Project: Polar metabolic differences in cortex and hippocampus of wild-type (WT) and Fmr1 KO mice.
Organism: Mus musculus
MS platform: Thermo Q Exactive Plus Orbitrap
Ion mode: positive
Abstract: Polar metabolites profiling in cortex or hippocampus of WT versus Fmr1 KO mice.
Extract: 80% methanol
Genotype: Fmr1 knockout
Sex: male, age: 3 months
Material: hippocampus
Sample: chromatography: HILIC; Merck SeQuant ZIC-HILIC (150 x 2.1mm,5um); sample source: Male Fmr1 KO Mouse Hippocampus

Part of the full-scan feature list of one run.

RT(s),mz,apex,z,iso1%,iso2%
674,932.553,1.7e5,3,162,-
674,987.290,1.4e5,-,-,-
674,986.172,1.2e5,-,-,-
674,990.350,1.2e5,-,-,-
674,985.050,1.2e5,-,-,-
674,109.856,1.2e5,-,-,-
674,103.746,9.1e4,-,-,-
674,103.765,9.0e4,-,-,-
674,930.994,8.9e4,3,225,-
674,930.219,8.2e4,2,166,-
674,883.047,6.1e4,-,-,-
675,987.644,2.9e5,-,-,-
675,840.300,2.6e5,2,59,-
675,933.164,1.9e5,-,-,-
675,987.936,1.9e5,-,-,-
675,991.113,1.7e5,-,-,-
675,887.000,1.7e5,-,-,-
675,990.992,1.5e5,-,-,-
675,989.232,1.3e5,-,-,-
675,935.275,1.1e5,-,-,-
675,109.842,1.1e5,-,-,-
675,103.759,9.3e4,-,-,-
675,109.829,7.0e4,-,-,-
675,640.045,6.7e4,-,-,-
677,934.165,4.9e5,-,-,-
677,932.607,2.9e5,3,86,-
677,987.525,2.9e5,-,-,-
677,800.620,2.1e5,-,-,-
677,931.274,1.7e5,-,-,-
677,885.105,1.7e5,-,-,-
677,931.053,1.5e5,-,-,-
677,929.608,1.4e5,1,69,-
677,886.628,1.1e5,-,-,-
677,930.437,1.0e5,1,89,-
677,989.352,9.4e4,-,-,-
677,233.149,9.3e4,-,-,-
677,109.836,8.9e4,-,-,-
677,109.862,8.4e4,-,-,-
677,103.740,8.0e4,-,-,-
677,987.110,7.9e4,-,-,-
678,840.399,3.7e5,-,-,-
678,934.997,2.2e5,-,-,-
678,985.760,1.7e5,-,-,-
678,932.498,1.5e5,-,-,-
678,986.289,1.4e5,-,-,-
678,986.349,1.2e5,-,-,-
678,984.232,1.1e5,-,-,-
678,125.038,1.0e5,-,-,-
678,406.145,9.3e4,-,-,-
678,434.985,9.2e4,-,-,-
680,987.702,2.7e5,-,-,-
680,987.349,2.0e5,-,-,-
680,353.003,9.8e4,-,-,-
680,988.114,9.3e4,-,-,-
680,101.060,8.7e4,-,-,-
680,117.102,5.8e4,-,-,-
681,840.499,3.8e5,-,-,-
681,988.231,3.2e5,-,-,-
681,130.086,2.7e5,-,-,-
681,932.664,2.6e5,-,-,-
681,84.081,1.7e5,-,-,-
681,933.331,1.5e5,-,-,-
681,883.786,1.5e5,-,-,-
681,986.523,1.1e5,-,-,-
681,95.061,9.0e4,-,-,-
681,935.553,8.6e4,-,-,-
681,989.291,8.4e4,-,-,-
683,884.999,3.6e5,-,-,-
683,932.775,3.4e5,-,-,-
683,985.874,2.4e5,-,-,-
683,606.085,2.4e5,-,-,-
683,935.939,2.3e5,-,-,-
683,991.055,2.0e5,-,-,-
683,800.476,1.8e5,-,-,-
683,990.877,1.6e5,-,-,-
683,330.073,1.6e5,-,-,-
683,931.383,1.3e5,-,-,-
683,881.789,8.6e4,-,-,-
683,84.012,6.3e4,-,-,-
684,885.052,2.8e5,-,-,-
684,884.367,2.1e5,-,-,-
684,933.107,2.1e5,-,-,-
684,989.819,1.4e5,-,-,-
684,527.034,1.2e5,-,-,-
684,486.063,8.2e4,-,-,-
684,935.385,6.4e4,-,-,-
686,884.894,5.5e5,-,-,-
686,930.388,1.1e5,-,-,-
687,191.139,1.6e5,-,-,-
689,672.757,3.5e5,-,-,-
689,821.887,3.4e5,-,-,-
689,671.999,2.7e5,-,-,-
689,672.123,2.0e5,-,-,-
689,822.145,2.0e5,-,-,-
690,765.205,5.2e5,-,-,-
690,821.997,4.5e5,-,-,-
690,740.067,4.4e5,-,-,-
690,853.380,4.3e5,-,-,-
690,672.788,3.9e5,-,-,-
690,821.812,3.6e5,-,-,-
690,693.498,3.2e5,-,-,-
690,792.854,3.0e5,-,-,-
690,739.267,3.0e5,-,-,-
690,964.646,2.9e5,-,-,-
690,716.226,2.4e5,-,-,-
690,739.367,2.3e5,-,-,-
690,694.344,1.7e5,-,-,-
690,714.809,1.4e5,-,-,-
691,739.664,5.6e5,3,101,-
691,792.532,4.9e5,-,-,-
691,765.517,4.8e5,-,-,-
691,672.666,4.8e5,-,-,-
691,792.712,3.9e5,-,-,-
691,924.747,3.6e5,-,-,-
691,821.848,3.6e5,-,-,-
691,791.996,3.4e5,2,140,-
691,672.878,3.2e5,-,-,-
691,853.574,3.1e5,-,-,-
691,716.193,3.1e5,-,-,-
691,715.774,2.8e5,-,-,-
691,739.232,2.5e5,-,-,-
691,716.256,2.2e5,-,-,-
691,887.514,2.0e5,-,-,-
691,739.165,1.9e5,-,-,-
691,634.344,1.8e5,-,-,-
691,671.152,1.5e5,-,-,-
693,739.966,5.5e5,-,-,-
693,693.593,4.5e5,-,-,-
693,924.703,4.4e5,-,-,-
693,853.460,4.4e5,-,-,-
693,693.875,4.3e5,-,-,-
693,693.781,4.0e5,-,-,-
693,765.481,3.9e5,-,-,-
693,765.584,3.8e5,-,-,-
693,715.836,3.7e5,-,-,-
693,887.676,3.7e5,-,-,-
693,887.636,3.3e5,-,-,-
693,693.126,3.2e5,-,-,-
693,768.100,3.2e5,-,-,-
693,653.029,3.2e5,-,-,-
693,887.556,2.6e5,-,-,-
693,924.578,2.4e5,-,-,-
693,741.401,2.3e5,-,-,-
693,671.027,2.2e5,-,-,-
693,964.820,2.1e5,-,-,-
693,218.150,2.1e5,-,-,-
693,715.387,1.8e5,-,-,-
693,673.331,1.8e5,-,-,-
693,633.714,1.5e5,-,-,-
693,763.826,1.4e5,-,-,-
694,672.696,5.3e5,-,-,-
694,652.942,4.8e5,-,-,-
694,652.823,4.7e5,-,-,-
694,652.912,4.7e5,-,-,-
694,693.749,4.6e5,-,-,-
694,739.697,4.3e5,3,151,-
694,653.058,3.9e5,-,-,-
694,652.854,3.8e5,-,-,-
694,716.804,3.7e5,-,-,-
694,739.299,3.6e5,-,-,-
694,765.100,3.6e5,-,-,-
694,672.605,3.6e5,-,-,-
694,672.848,2.9e5,-,-,-
694,672.089,2.9e5,-,-,-
694,924.536,2.8e5,-,-,-
694,740.731,2.7e5,-,-,-
694,696.061,2.7e5,-,-,-
694,853.420,2.6e5,-,-,-
694,715.451,2.6e5,-,-,-
694,924.496,2.3e5,-,-,-
694,276.155,1.6e5,-,-,-
694,693.189,1.5e5,-,-,-
694,887.000,1.2e5,-,-,-
696,672.636,5.5e5,-,-,-
696,693.718,4.9e5,-,-,-
696,792.604,4.5e5,-,-,-
696,792.677,4.5e5,-,-,-
696,924.621,3.7e5,-,-,-
696,887.595,3.7e5,-,-,-
696,693.531,3.4e5,-,-,-
696,822.035,3.3e5,-,-,-
696,693.156,3.1e5,-,-,-
696,718.708,2.7e5,-,-,-
696,115.087,2.1e5,-,-,-
696,739.332,1.9e5,-,-,-
696,672.245,1.8e5,-,-,-
696,741.499,1.8e5,-,-,-
697,672.575,4.3e5,-,-,-
697,696.155,4.1e5,-,-,-
697,853.498,3.7e5,-,-,-
697,696.250,3.7e5,-,-,-
697,718.611,3.6e5,-,-,-
697,696.216,3.4e5,-,-,-
697,742.565,3.1e5,-,-,-
697,674.122,2.3e5,-,-,-
697,887.755,1.6e5,-,-,-
697,853.768,1.6e5,-,-,-
697,184.073,1.3e5,-,-,-
699,742.530,4.2e5,-,-,-
699,768.065,4.0e5,-,-,-
699,672.544,3.6e5,-,-,-
699,715.869,3.4e5,-,-,-
699,715.353,3.0e5,-,-,-
699,964.778,2.8e5,-,-,-
699,634.200,2.7e5,-,-,-
699,742.630,2.6e5,-,-,-
699,674.998,2.4e5,-,-,-
699,718.644,2.0e5,-,-,-
699,795.567,1.9e5,-,-,-
699,695.061,1.8e5,-,-,-
699,768.027,1.7e5,-,-,-
700,742.597,2.9e5,-,-,-
700,821.923,2.8e5,-,-,-
700,792.461,2.7e5,-,-,-
700,715.803,2.3e5,-,-,-
700,718.545,2.2e5,-,-,-
700,853.651,2.0e5,-,-,-
700,717.612,1.9e5,-,-,-
700,767.997,1.2e5,-,-,-
702,795.498,3.7e5,-,-,-
702,768.169,2.8e5,-,-,-
703,695.001,1.9e5,-,-,-
703,853.343,1.8e5,-,-,-
703,883.841,1.7e5,-,-,-
703,340.063,1.6e5,-,-,-
703,840.498,1.4e5,-,-,-
704,742.497,4.0e5,-,-,-
704,362.985,2.1e5,-,-,-
704,693.466,2.0e5,-,-,-
704,840.599,1.9e5,-,-,-
704,934.996,1.0e5,-,-,-
706,675.060,1.8e5,-,-,-
706,406.145,1.4e5,-,-,-
707,340.019,2.0e5,-,-,-
707,933.442,1.8e5,-,-,-
709,693.623,5.5e5,-,-,-
709,765.693,1.0e5,-,-,-
710,934.219,2.6e5,-,-,-
710,933.386,1.8e5,-,-,-
710,189.135,1.3e5,-,-,-
710,116.107,7.7e4,-,-,-
712,934.163,2.4e5,-,-,-
712,932.830,2.3e5,-,-,-
713,989.172,1.5e5,-,-,-
713,987.642,1.2e5,-,-,-
715,987.819,1.3e5,-,-,-
716,884.419,2.3e5,-,-,-
716,987.584,1.4e5,-,-,-
719,523.998,4.3e5,-,-,-
719,545.965,1.3e5,-,-,-
719,840.649,1.0e5,-,-,-
721,405.009,8.7e4,-,-,-
722,989.116,9.3e4,-,-,-
722,769.410,8.4e4,-,-,-
723,933.497,2.4e5,-,-,-
723,988.289,1.6e5,-,-,-
723,934.998,8.6e4,-,-,-
723,124.041,8.4e4,-,-,-
726,932.885,1.2e5,-,-,-
728,142.948,1.2e5,-,-,-
728,933.055,9.5e4,-,-,-
729,716.033,1.7e5,-,-,-
731,144.982,4.5e5,-,-,-
731,146.980,1.9e5,-,-,-
731,324.217,7.8e4,-,-,-
731,84.012,6.8e4,-,-,-
734,934.109,3.4e5,-,-,-
735,325.160,1.5e5,-,-,-
735,128.954,1.1e5,-,-,-
737,884.999,1.8e5,-,-,-
737,840.699,1.4e5,-,-,-
737,116.107,8.9e4,-,-,-
738,884.420,1.2e5,-,-,-
738,739.699,1.1e5,-,-,-
738,885.052,1.0e5,-,-,-
738,744.128,1.0e5,-,-,-
739,739.966,1.1e5,-,-,-
739,672.818,1.1e5,-,-,-
741,840.549,1.5e5,-,-,-
741,988.288,1.5e5,-,-,-
742,716.096,1.3e5,-,-,-
744,840.451,2.0e5,-,-,-
744,987.700,1.2e5,-,-,-
745,157.170,4.5e5,-,-,-
745,739.932,1.7e5,-,-,-
745,148.097,7.0e4,-,-,-
747,765.241,1.2e5,-,-,-
747,883.786,1.0e5,-,-,-
750,933.997,5.3e5,-,-,-
750,987.584,1.4e5,-,-,-
750,189.160,6.2e4,-,-,-
751,739.832,1.9e5,-,-,-
751,989.056,1.5e5,-,-,-
753,232.165,2.2e5,-,-,-
753,840.397,1.9e5,-,-,-
753,932.943,1.5e5,-,-,-
753,94.066,8.7e4,-,-,-
754,218.186,3.0e5,-,-,-
754,366.041,9.9e4,-,-,-
754,212.106,8.3e4,-,-,-
755,933.942,4.3e5,-,-,-
755,884.472,3.2e5,-,-,-
755,884.997,1.4e5,-,-,-
755,147.118,1.2e5,-,-,-
755,147.108,1.1e5,-,-,-
755,194.045,8.5e4,-,-,-
755,101.108,7.5e4,-,-,-
757,304.066,2.7e5,-,-,-
757,367.134,2.5e5,-,-,-
757,933.497,2.1e5,-,-,-
757,932.828,1.6e5,-,-,-
757,933.442,1.5e5,-,-,-
757,360.033,1.5e5,-,-,-
758,358.200,4.4e5,-,-,-
758,210.109,1.8e5,-,-,-
758,821.919,1.4e5,-,-,-
758,147.107,1.1e5,-,-,-
758,286.056,8.8e4,-,-,-
760,112.076,1.2e5,-,-,-
760,185.069,1.1e5,-,-,-
760,147.119,9.9e4,-,-,-
761,191.077,3.3e5,-,-,-
761,148.110,1.3e5,-,-,-
761,174.124,6.6e4,-,-,-
763,884.947,2.4e5,-,-,-
764,884.734,3.9e5,-,-,-
764,765.480,1.3e5,-,-,-
766,988.466,5.1e5,-,-,-
766,932.775,1.5e5,-,-,-
766,209.075,1.2e5,-,-,-
766,987.643,1.1e5,-,-,-
766,128.071,9.0e4,-,-,-
766,179.126,7.5e4,-,-,-
766,215.223,5.4e4,-,-,-
767,840.498,2.7e5,-,-,-
767,250.051,2.2e5,-,-,-
769,989.114,1.1e5,-,-,-
770,934.165,1.7e5,-,-,-
770,792.535,8.4e4,-,-,-
770,148.097,7.3e4,-,-,-
771,255.097,1.6e5,-,-,-
771,710.015,1.0e5,-,-,-
773,709.576,1.3e5,-,-,-
773,739.900,8.5e4,-,-,-
774,714.642,1.4e5,-,-,-
776,709.827,2.1e5,-,-,-
776,756.947,1.8e5,-,-,-
776,107.071,6.4e4,-,-,-
777,709.889,2.7e5,-,-,-
777,989.055,2.0e5,-,-,-
777,840.398,1.2e5,-,-,-
777,146.980,1.1e5,-,-,-
777,164.930,6.8e4,-,-,-
779,160.076,2.9e5,-,-,-
779,709.765,1.8e5,-,-,-
779,932.885,1.5e5,-,-,-
780,709.952,1.3e5,-,-,-
780,932.997,9.8e4,-,-,-
780,428.275,7.9e4,-,-,-
782,668.191,3.0e5,-,-,-
782,884.418,1.9e5,-,-,-
782,668.131,1.7e5,-,-,-
783,699.948,1.6e5,-,-,-
785,840.350,1.5e5,-,-,-
785,699.821,1.5e5,-,-,-
785,840.549,1.5e5,-,-,-
786,709.639,1.2e5,-,-,-
786,709.577,1.1e5,-,-,-
787,988.819,4.5e5,-,-,-
787,757.081,1.8e5,-,-,-
787,668.014,1.6e5,-,-,-
787,738.139,1.1e5,-,-,-
789,175.109,1.5e5,-,-,-
789,691.881,8.9e4,-,-,-
789,114.103,6.9e4,-,-,-
790,130.098,5.1e5,-,-,-
790,116.071,4.9e5,-,-,-
790,386.206,2.6e5,-,-,-
790,668.073,1.8e5,-,-,-
790,709.702,1.7e5,-,-,-
790,840.598,1.3e5,-,-,-
790,699.886,9.9e4,-,-,-
790,932.719,9.8e4,-,-,-
790,757.283,8.8e4,-,-,-
792,219.109,3.8e5,-,-,-
792,933.552,3.8e5,-,-,-
792,157.108,1.4e5,-,-,-
792,757.214,1.2e5,-,-,-
792,737.873,1.1e5,-,-,-
792,738.004,8.9e4,-,-,-
793,219.083,1.4e5,-,-,-
793,757.147,1.1e5,-,-,-
793,883.786,8.6e4,-,-,-
793,213.075,7.9e4,-,-,-
793,179.090,6.0e4,-,-,-
795,197.101,3.1e5,-,-,-
795,737.940,1.4e5,-,-,-
795,183.186,1.2e5,-,-,-
795,94.066,1.1e5,-,-,-
795,112.087,9.8e4,-,-,-
